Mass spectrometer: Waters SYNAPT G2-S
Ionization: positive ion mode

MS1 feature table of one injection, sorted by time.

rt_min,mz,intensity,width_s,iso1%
1.28,333.113,3.3e3,4,-
1.28,168.066,2.8e3,9,-
1.28,162.102,7.9e2,5,-
1.28,204.066,6.3e2,4,-
1.28,255.109,5.8e2,7,-
1.30,542.257,6.8e3,3,24
1.30,162.022,3.8e3,5,-
1.30,414.197,1.8e3,5,-
1.32,226.069,5.7e3,3,-
1.32,326.073,2.1e3,5,-
1.32,167.118,2.0e3,7,-
1.32,279.094,1.5e3,22,-
1.32,356.185,1.1e3,3,-
1.32,354.081,7.6e2,7,-
1.32,186.088,3.9e2,9,-
1.33,198.076,7.9e3,5,-
1.33,136.076,7.8e3,5,-
1.33,195.076,5.1e3,5,-
1.33,233.113,5.0e3,6,-
1.33,134.060,4.7e3,5,-
1.33,399.125,3.9e3,6,-
1.33,119.049,3.8e3,5,-
1.33,180.066,3.5e3,5,-
1.33,187.108,3.3e3,5,-
1.33,293.114,2.8e3,6,-
1.33,160.077,2.7e3,6,-
1.33,316.140,2.6e3,4,-
1.33,160.097,2.6e3,4,-
1.33,228.087,2.5e3,7,-
1.33,188.091,2.2e3,4,-
1.33,241.082,1.7e3,3,-
1.33,357.177,1.6e3,7,-
1.33,362.151,9.5e2,8,-
1.33,449.118,8.4e2,6,-
1.33,287.068,6.8e2,8,-
1.35,226.119,4.9e3,4,-
1.35,265.085,4.4e3,4,-
1.35,192.033,4.3e3,4,-
1.35,211.145,2.8e3,5,-
1.35,145.050,2.5e3,5,-
1.35,164.082,2.1e3,6,-
1.35,209.129,1.7e3,6,-
1.35,179.071,1.7e3,5,-
1.35,527.247,1.7e3,6,-
1.35,223.108,1.5e3,12,-
1.35,327.166,1.5e3,10,-
1.35,181.062,8.6e2,7,-
1.35,179.117,7.1e2,8,-
1.35,246.133,6.6e2,7,-
1.35,572.271,5.6e2,8,-
1.38,298.114,7.4e3,6,-
1.38,210.076,7.0e3,5,-
1.38,584.267,5.8e3,5,-
1.38,251.103,5.6e3,6,-
1.38,217.119,5.5e3,5,-
1.38,211.108,5.0e3,8,-
1.38,238.119,4.9e3,5,-
1.38,167.071,3.6e3,8,-
1.38,139.087,3.4e3,8,-
1.38,198.113,3.4e3,6,-
1.38,269.095,3.4e3,6,-
1.38,185.092,2.9e3,5,-
1.38,286.176,2.9e3,5,-
1.38,217.191,2.9e3,6,-
1.38,130.087,2.7e3,5,-
1.38,171.113,2.4e3,9,-
1.38,151.076,2.2e3,4,-
1.38,313.152,2.1e3,11,-
1.38,129.103,1.8e3,10,-
1.38,123.055,1.8e3,5,-
1.38,191.082,1.6e3,12,-
1.38,125.071,1.4e3,10,-
1.38,231.081,1.3e3,7,-
1.38,270.096,1.2e3,21,-
1.38,148.076,7.9e2,10,-
1.40,136.062,7.4e3,5,-
1.40,136.040,3.6e3,3,-
1.40,310.175,3.3e3,7,-
1.40,174.092,3.0e3,10,-
1.40,382.114,2.4e3,7,-
1.40,216.086,2.2e3,7,-
1.40,249.090,2.0e3,4,-
1.40,469.108,1.9e3,8,-
1.40,144.047,1.8e3,6,-
1.40,238.070,1.8e3,8,-
1.40,138.055,1.7e3,15,-
1.40,168.102,1.6e3,4,-
1.40,206.081,1.5e3,6,-
1.40,300.118,1.4e3,3,-
1.40,214.120,1.3e3,6,-
1.40,107.049,1.2e3,11,-
1.40,177.066,1.0e3,7,-
1.40,108.045,9.4e2,7,-
1.40,417.186,9.0e2,13,-
1.41,118.086,7.9e3,7,-
1.41,268.166,6.8e3,3,-
1.41,163.087,6.3e3,4,-
1.41,196.097,6.0e3,6,-
1.41,230.102,5.3e3,6,-
1.41,598.283,5.2e3,6,27
1.41,289.049,5.1e3,4,-
1.41,243.044,4.6e3,4,-
1.41,553.261,4.3e3,4,-
1.41,296.112,3.7e3,5,-
1.41,301.085,3.1e3,6,-
1.41,257.113,2.9e3,7,-
1.41,198.124,2.5e3,8,-
1.41,182.118,1.7e3,10,-
1.41,186.022,1.4e3,5,-
1.41,400.125,1.4e3,9,-
1.41,341.172,9.7e2,9,-
1.41,241.130,8.3e2,8,-
1.43,212.092,6.6e3,5,-
1.43,269.149,5.2e3,5,-
1.43,122.060,4.6e3,5,-
1.43,213.087,4.2e3,5,-
1.43,272.113,3.5e3,10,-
1.43,247.108,3.5e3,5,-
1.43,215.139,2.9e3,11,-
1.43,193.098,2.2e3,13,-
1.43,348.176,1.8e3,6,-
1.43,230.080,1.6e3,7,-
1.43,328.152,1.6e3,12,-
1.43,315.102,1.5e3,3,-
1.43,298.175,1.3e3,14,-
1.43,336.120,1.2e3,6,-
1.45,178.050,7.8e3,4,-
1.45,160.042,7.3e3,3,-
1.45,290.151,6.9e3,5,23
1.45,180.102,3.8e3,10,-
1.45,204.069,3.7e3,3,-
1.45,250.108,3.3e3,4,-
1.45,289.089,2.2e3,11,-
1.45,294.181,2.0e3,9,-
1.45,261.089,1.9e3,4,-
1.45,232.154,1.6e3,6,-
1.45,111.045,1.5e3,14,-
1.45,332.170,1.3e3,5,-
1.45,269.113,1.3e3,10,-
1.45,358.112,7.0e2,10,-
1.47,156.102,7.3e3,4,-
1.47,244.118,6.5e3,7,-
1.47,311.160,5.6e3,5,-
1.47,178.087,5.5e3,4,-
1.47,221.128,4.1e3,5,-
1.47,149.060,3.6e3,4,-
1.47,385.118,3.6e3,4,-
1.47,322.177,3.1e3,4,-
1.47,264.123,3.1e3,6,-
1.47,222.079,3.0e3,5,-
1.47,312.156,2.9e3,6,-
1.47,200.092,2.3e3,10,-
1.47,214.108,2.2e3,9,-
1.47,114.066,2.0e3,16,-
1.47,408.186,2.0e3,4,-
1.47,101.060,1.5e3,11,-
1.47,219.134,1.3e3,5,-
1.47,282.096,1.3e3,9,-
1.47,158.060,1.1e3,8,-
1.47,259.076,1.1e3,9,-
1.48,271.129,6.3e3,3,-
1.48,375.224,5.7e3,4,-
1.48,194.118,5.2e3,4,-
1.48,323.160,5.2e3,6,-
1.48,126.055,4.9e3,8,-
1.48,164.071,4.2e3,4,-
1.48,256.118,3.8e3,6,-
1.48,180.067,3.0e3,6,-
1.48,390.139,2.9e3,6,-
1.48,139.039,2.8e3,11,-
1.48,311.136,2.5e3,7,-
1.48,384.187,2.0e3,5,-
1.48,241.118,1.4e3,23,-
1.48,100.076,1.3e3,6,-
1.48,132.081,1.3e3,6,-
1.48,284.112,1.2e3,11,-
1.50,165.055,7.3e3,7,-
1.50,183.065,6.8e3,5,-
1.50,225.124,6.6e3,6,-
1.50,309.143,6.6e3,6,-
1.50,352.103,6.5e3,5,-
1.50,196.097,6.4e3,4,-
1.50,124.076,5.2e3,5,-
1.50,313.139,5.1e3,5,-
1.50,112.076,3.7e3,4,-
1.50,200.128,3.1e3,5,-
1.50,138.092,3.1e3,6,-
1.50,257.150,3.0e3,8,-
1.50,159.030,2.9e3,7,-
1.50,176.071,2.2e3,5,-
1.50,122.025,2.1e3,8,-
1.50,179.118,1.5e3,6,-
1.50,231.083,1.3e3,5,-
1.50,404.152,1.2e3,16,-
1.50,409.173,9.2e2,5,-
1.52,136.076,7.4e3,4,-
1.52,301.139,5.1e3,6,-
1.52,170.082,4.8e3,6,-
1.52,340.187,4.4e3,4,-
1.52,183.077,3.8e3,4,-
1.52,272.124,3.6e3,4,-
1.52,249.125,3.0e3,6,-
1.52,262.107,3.0e3,3,-
1.52,326.172,2.9e3,9,-
1.52,218.082,2.0e3,5,-
1.52,153.055,1.4e3,18,-
1.52,299.108,1.3e3,6,-
1.53,167.082,7.2e3,6,-
1.53,296.161,5.8e3,5,-
1.53,251.139,5.7e3,7,-
1.53,198.113,5.7e3,4,-
1.53,185.129,5.4e3,6,-
1.53,154.086,5.0e3,4,-
1.53,295.128,4.3e3,7,-
1.53,295.165,3.8e3,5,-
1.53,282.181,3.2e3,4,-
1.53,331.150,2.5e3,8,-
1.53,307.129,2.2e3,15,-
1.53,384.159,2.1e3,7,-
1.53,569.292,2.0e3,3,-
1.53,194.081,1.9e3,4,-
1.53,356.135,1.8e3,5,-
1.53,165.102,1.8e3,14,-
1.53,181.050,1.8e3,9,-
1.53,264.087,1.7e3,5,-
1.53,293.149,1.5e3,4,-
1.53,255.085,1.2e3,9,-
1.53,220.097,1.2e3,18,-
1.53,324.155,1.2e3,9,-
1.53,252.124,1.1e3,11,-
1.53,133.066,9.9e2,9,-
1.55,151.087,5.4e3,6,-
1.55,327.069,5.2e3,4,-
1.55,136.040,4.6e3,7,-
1.55,364.140,3.4e3,3,-
1.55,248.095,2.8e3,3,-
1.55,239.139,2.7e3,7,-
1.55,238.107,2.5e3,7,-
1.55,329.172,2.4e3,11,-
1.55,207.113,2.2e3,6,-
1.55,173.129,1.5e3,10,-
1.55,169.050,1.4e3,9,-
1.55,292.083,1.3e3,8,-
1.55,250.072,1.3e3,9,-
1.55,294.136,1.2e3,4,-
1.55,218.093,9.7e2,7,-
1.55,309.157,9.3e2,7,-
1.57,154.098,4.2e3,6,-
1.57,315.155,4.2e3,4,-
1.57,263.140,3.4e3,4,-
1.57,292.165,3.3e3,5,-
1.57,183.113,3.1e3,5,-
1.57,174.091,2.8e3,5,-
1.57,176.107,2.0e3,9,-
1.57,193.050,1.7e3,14,-
1.57,337.176,9.0e2,10,-
1.57,166.050,7.5e2,4,-
1.59,174.058,5.1e3,3,-
1.59,245.150,4.9e3,4,-
1.59,195.113,4.3e3,15,-
1.59,224.128,4.3e3,4,-
1.59,231.170,3.4e3,6,-
1.59,349.139,3.0e3,4,-
1.59,277.117,2.5e3,9,-
1.59,269.112,2.2e3,6,-
1.59,333.147,1.7e3,9,-
1.59,351.157,1.7e3,8,-
1.59,155.106,1.4e3,4,-
1.59,222.113,1.3e3,17,-
1.59,228.123,1.0e3,6,-
1.59,135.045,8.5e2,9,-
1.60,286.140,6.2e3,6,-
1.60,241.071,4.6e3,3,-
1.60,208.060,4.3e3,7,-
1.60,306.145,4.1e3,6,-
1.60,186.113,3.4e3,6,-
1.60,165.093,3.0e3,6,-
1.60,177.055,2.9e3,8,-
1.60,164.107,2.4e3,6,-
1.60,195.065,2.4e3,3,-
1.60,268.129,2.3e3,8,-
1.60,267.098,2.1e3,6,-
1.60,171.113,1.8e3,8,-
1.60,339.155,1.4e3,11,-
1.60,173.082,1.4e3,4,-
1.62,179.071,7.1e3,6,-
1.62,236.092,7.1e3,6,-
1.62,206.118,6.4e3,6,-
1.62,261.145,6.3e3,8,-
1.62,197.092,3.7e3,7,-
1.62,205.097,3.6e3,7,-
1.62,237.123,3.4e3,6,-
1.62,310.177,3.0e3,4,-
1.62,240.135,3.0e3,8,-
1.62,197.081,2.7e3,5,-
1.62,223.144,2.7e3,7,-
1.62,294.143,2.5e3,6,-
1.62,246.113,1.5e3,7,-
1.62,346.145,1.4e3,7,-
1.62,183.102,1.4e3,6,-
1.62,290.069,1.3e3,8,-
1.62,363.156,1.1e3,5,-
1.62,181.134,1.1e3,17,-
1.62,148.041,9.1e2,8,-
1.62,457.181,7.6e2,8,-
1.65,207.065,7.0e3,4,-
1.65,313.139,4.7e3,5,-
1.65,140.071,4.4e3,5,-
1.65,163.039,3.6e3,5,-
1.65,225.076,3.4e3,9,-
1.65,258.079,3.0e3,6,-
1.65,226.070,2.6e3,5,-
1.65,234.078,1.2e3,17,-
1.65,359.131,8.9e2,6,-
1.65,191.070,8.7e2,9,-
1.65,125.060,7.8e2,13,-
1.67,287.160,5.3e3,6,-
1.67,155.070,4.4e3,5,-
1.67,357.211,4.3e3,5,-
1.67,178.086,4.0e3,6,-
1.67,133.086,4.0e3,11,-
1.67,219.115,3.6e3,6,-
1.67,247.108,3.5e3,5,-
1.67,123.044,2.7e3,6,-
1.67,134.061,2.6e3,7,-
1.67,277.155,2.4e3,6,-
1.67,148.112,2.4e3,8,-
1.67,177.112,1.7e3,15,-
1.67,290.104,1.6e3,8,-
1.67,263.103,1.5e3,8,-
1.67,422.201,1.4e3,6,-
1.67,228.136,1.1e3,10,-
1.68,426.198,6.6e3,4,-
1.68,152.071,3.9e3,5,-
1.68,262.110,3.3e3,4,-
1.68,110.060,3.1e3,4,-
1.68,328.102,2.3e3,6,-
1.68,179.082,2.2e3,5,-
1.70,244.154,7.4e3,7,-
1.70,246.074,4.6e3,3,-
1.70,271.060,4.3e3,5,-
1.70,245.159,2.7e3,4,-
1.70,189.127,1.8e3,4,-
1.70,126.022,1.6e3,12,-
1.70,401.180,1.5e3,9,-
1.70,220.062,1.4e3,10,-
1.70,310.147,1.2e3,4,-
1.72,210.112,6.5e3,6,-
1.72,159.029,6.5e3,5,-
1.72,585.288,5.1e3,4,-
1.72,360.129,3.8e3,5,-
1.72,144.066,3.8e3,4,-
1.72,401.238,2.4e3,4,-
1.72,403.135,1.7e3,3,-
1.72,254.150,1.1e3,5,-
1.73,223.097,6.9e3,5,-
1.73,181.086,5.8e3,4,-
1.73,241.107,4.7e3,4,-
1.73,229.118,3.4e3,3,-
1.73,208.060,3.3e3,4,-
1.73,116.050,2.8e3,7,-
1.73,164.037,2.7e3,7,-
1.73,279.093,1.8e3,126,-
1.73,272.095,1.4e3,6,-
1.73,232.097,1.4e3,11,-
1.73,212.128,7.4e2,17,-
1.75,307.079,7.4e3,3,-
1.75,146.060,6.4e3,5,-
1.75,175.126,6.3e3,4,-
1.75,120.081,6.3e3,13,10
1.75,121.065,4.1e3,10,-
1.75,269.009,3.8e3,7,-
1.75,325.091,3.3e3,4,-
1.75,183.113,3.2e3,3,-
1.75,164.071,2.6e3,3,-
1.75,167.071,1.9e3,11,-
1.75,317.118,1.4e3,17,-
1.75,229.017,1.2e3,4,-
1.75,223.060,1.1e3,7,-
1.75,273.076,7.9e2,6,-
1.75,139.076,5.6e2,8,-
1.77,189.052,6.3e3,5,-
1.77,202.107,3.9e3,4,-
1.77,118.066,3.5e3,4,-
1.77,207.113,3.0e3,6,-
1.77,192.066,2.4e3,4,-
1.77,281.080,2.3e3,6,-
1.77,451.036,2.2e3,5,-
1.77,264.053,2.1e3,5,-
1.77,284.974,1.7e3,10,-
1.77,129.069,1.6e3,5,-
1.77,153.091,1.5e3,16,-
1.77,544.125,1.5e3,5,-
1.77,548.021,1.2e3,4,-
1.77,527.100,1.2e3,5,-
1.77,290.991,1.2e3,8,-
1.77,103.055,1.1e3,12,-
1.77,790.146,1.0e3,5,-
1.77,807.171,1.0e3,6,-
1.77,187.007,9.3e2,4,-
